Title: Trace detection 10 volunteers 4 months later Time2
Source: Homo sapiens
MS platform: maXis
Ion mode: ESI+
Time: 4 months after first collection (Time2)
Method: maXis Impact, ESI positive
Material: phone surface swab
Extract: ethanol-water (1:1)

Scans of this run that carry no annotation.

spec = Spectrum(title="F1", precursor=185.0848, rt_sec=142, peaks=[(85.096, 327), (110.034, 453), (111.041, 787), (125.061, 1890), (126.065, 415), (138.030, 399), (139.038, 350), (153.056, 4272), (154.063, 1852), (155.071, 396), (167.112, 438), (169.048, 388), (170.058, 353), (185.081, 10000)])

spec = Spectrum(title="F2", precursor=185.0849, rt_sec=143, peaks=[(110.037, 1459), (120.094, 647), (123.102, 656), (125.060, 2688), (142.067, 1194), (153.054, 3035), (154.063, 3792), (162.062, 665), (167.068, 638), (167.108, 1039), (170.055, 875), (173.087, 674), (175.062, 620), (185.082, 10000)])

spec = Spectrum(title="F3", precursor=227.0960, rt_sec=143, peaks=[(99.046, 4000), (135.075, 3808), (137.061, 3423), (139.076, 3808), (163.079, 4115), (167.071, 10000), (178.068, 5808), (181.045, 4115), (181.087, 3808), (183.064, 2769), (184.986, 3038), (193.127, 4808), (209.079, 7269), (209.117, 3654)])

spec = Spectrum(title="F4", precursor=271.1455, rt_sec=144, peaks=[(112.078, 1016), (123.113, 470), (171.130, 819), (181.103, 958), (182.118, 1708), (185.093, 453), (197.104, 2612), (202.104, 464), (203.114, 499), (219.030, 476), (241.077, 470), (243.113, 1353), (253.150, 1046), (271.142, 10000)])

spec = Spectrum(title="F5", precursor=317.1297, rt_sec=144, peaks=[(133.050, 1747), (167.071, 4082), (178.062, 2510), (185.083, 2903), (194.059, 3887), (195.065, 1659), (197.083, 5894), (209.081, 10000), (219.102, 1833), (227.091, 5874), (235.106, 2314), (263.090, 4038), (281.101, 6660), (299.114, 3821)])

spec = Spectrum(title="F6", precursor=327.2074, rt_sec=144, peaks=[(89.061, 6104), (99.044, 5529), (131.070, 3141), (133.085, 10000), (183.067, 3450), (195.043, 4204), (229.152, 3539), (235.031, 3141), (247.125, 4689), (277.077, 3186), (285.273, 3493), (286.289, 5221), (307.080, 3582), (325.153, 6768)])

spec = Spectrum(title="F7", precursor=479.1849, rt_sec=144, peaks=[(115.039, 2922), (133.052, 3228), (182.059, 1942), (185.083, 5034), (197.085, 2517), (209.080, 4104), (227.095, 4949), (236.064, 1993), (251.129, 10000), (252.131, 2246), (267.124, 1841), (281.102, 2686), (281.133, 3530), (293.103, 1858)])

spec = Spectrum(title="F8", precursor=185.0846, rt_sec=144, peaks=[(95.087, 3547), (98.961, 4146), (117.092, 2864), (121.105, 2522), (122.080, 2778), (122.128, 2820), (123.081, 6709), (125.054, 3462), (140.999, 3462), (143.958, 3503), (154.064, 2607), (167.072, 4402), (169.086, 10000), (185.084, 5088)])

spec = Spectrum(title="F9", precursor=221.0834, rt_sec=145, peaks=[(81.066, 648), (91.054, 657), (114.088, 609), (129.069, 559), (138.061, 687), (143.086, 717), (159.001, 579), (179.060, 981), (181.058, 609), (181.082, 717), (190.017, 579), (203.070, 952), (207.051, 579), (221.080, 10000)])

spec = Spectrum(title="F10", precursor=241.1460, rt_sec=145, peaks=[(95.051, 665), (149.095, 480), (155.079, 441), (159.100, 776), (177.091, 447), (190.042, 441), (198.051, 454), (199.094, 553), (218.048, 454), (220.065, 447), (221.066, 480), (223.098, 671), (223.132, 710), (241.144, 10000)])

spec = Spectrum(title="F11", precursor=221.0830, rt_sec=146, peaks=[(107.053, 1166), (113.062, 1411), (114.094, 1248), (114.970, 1145), (129.053, 1411), (135.054, 1533), (138.065, 1432), (184.068, 1350), (190.089, 1329), (199.035, 1514), (208.052, 1186), (217.064, 1350), (218.086, 1451), (221.082, 10000)])

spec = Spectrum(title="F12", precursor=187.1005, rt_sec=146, peaks=[(123.081, 3271), (141.096, 4023), (143.163, 2406), (145.053, 2593), (147.112, 2444), (151.076, 10000), (154.069, 2556), (157.040, 2744), (162.063, 3044), (169.086, 8047), (170.085, 2668), (171.112, 2482), (180.069, 2520), (187.100, 5903)])
